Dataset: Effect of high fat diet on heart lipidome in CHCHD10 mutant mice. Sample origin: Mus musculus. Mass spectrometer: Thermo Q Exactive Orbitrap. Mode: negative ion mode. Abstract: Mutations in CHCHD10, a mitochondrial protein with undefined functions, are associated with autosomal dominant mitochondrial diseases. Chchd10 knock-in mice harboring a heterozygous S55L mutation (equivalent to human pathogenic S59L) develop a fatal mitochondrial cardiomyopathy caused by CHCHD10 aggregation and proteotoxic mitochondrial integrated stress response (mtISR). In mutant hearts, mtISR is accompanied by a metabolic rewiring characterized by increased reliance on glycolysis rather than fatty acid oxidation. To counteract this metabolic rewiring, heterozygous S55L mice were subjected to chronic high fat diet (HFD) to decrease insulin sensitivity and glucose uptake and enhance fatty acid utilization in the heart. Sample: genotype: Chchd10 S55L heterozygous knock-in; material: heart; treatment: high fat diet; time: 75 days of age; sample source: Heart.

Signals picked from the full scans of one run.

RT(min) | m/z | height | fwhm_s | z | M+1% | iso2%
16.21 | 830.496 | 9.3e4 | 10 | 1 | 43 | -
16.21 | 891.472 | 7.6e4 | 6 | - | - | -
16.21 | 942.469 | 5.6e4 | 7 | - | - | -
16.23 | 712.492 | 5.5e5 | 13 | 1 | 41 | 10
16.23 | 694.482 | 3.1e5 | 12 | 1 | 22 | -
16.23 | 906.487 | 1.5e5 | 8 | 1 | 52 | -
16.23 | 796.467 | 9.0e4 | 9 | 1 | 68 | -
16.23 | 1039.505 | 8.0e4 | 14 | - | - | -
16.23 | 993.511 | 6.9e4 | 9 | - | - | -
16.23 | 299.259 | 6.7e4 | 8 | - | - | -
16.23 | 473.282 | 6.4e4 | 12 | - | - | -
16.23 | 854.476 | 6.1e4 | 3 | - | - | -
16.23 | 785.517 | 5.4e4 | 14 | - | - | -
16.23 | 828.473 | 5.4e4 | 7 | - | - | -
16.23 | 780.479 | 5.1e4 | 5 | - | - | -
16.23 | 829.477 | 4.9e4 | 5 | - | - | -
16.25 | 855.491 | 2.0e5 | 9 | - | - | -
16.25 | 960.537 | 6.8e4 | 14 | - | - | -
16.25 | 900.471 | 6.5e4 | 8 | - | - | -
16.27 | 836.580 | 1.6e5 | 9 | 1 | 73 | -
16.27 | 953.536 | 8.4e4 | 9 | - | - | -
16.27 | 221.154 | 7.6e4 | 22 | - | - | -
16.27 | 340.203 | 5.1e4 | 10 | - | - | -
16.29 | 789.526 | 3.6e5 | 12 | - | - | -
16.29 | 839.543 | 1.7e5 | 9 | - | - | -
16.29 | 235.926 | 7.9e4 | 9 | - | - | -
16.29 | 886.506 | 7.3e4 | 5 | - | - | -
16.29 | 721.480 | 7.0e4 | 9 | - | - | -
16.29 | 547.507 | 5.7e4 | 10 | - | - | -
16.29 | 968.512 | 5.4e4 | 9 | - | - | -
16.29 | 297.243 | 4.4e4 | 15 | - | - | -
16.31 | 818.517 | 2.6e5 | 9 | 1 | 54 | -
16.31 | 844.550 | 2.3e5 | 12 | 1 | 63 | -
16.31 | 1473.079 | 1.8e5 | 8 | 1 | 118 | 64
16.31 | 767.517 | 1.7e5 | 8 | 1 | 57 | -
16.31 | 899.514 | 1.2e5 | 9 | - | - | -
16.31 | 564.497 | 7.3e4 | 9 | - | - | -
16.31 | 379.268 | 6.7e4 | 6 | - | - | -
16.31 | 722.483 | 5.4e4 | 6 | - | - | -
16.31 | 632.886 | 5.2e4 | 9 | - | - | -
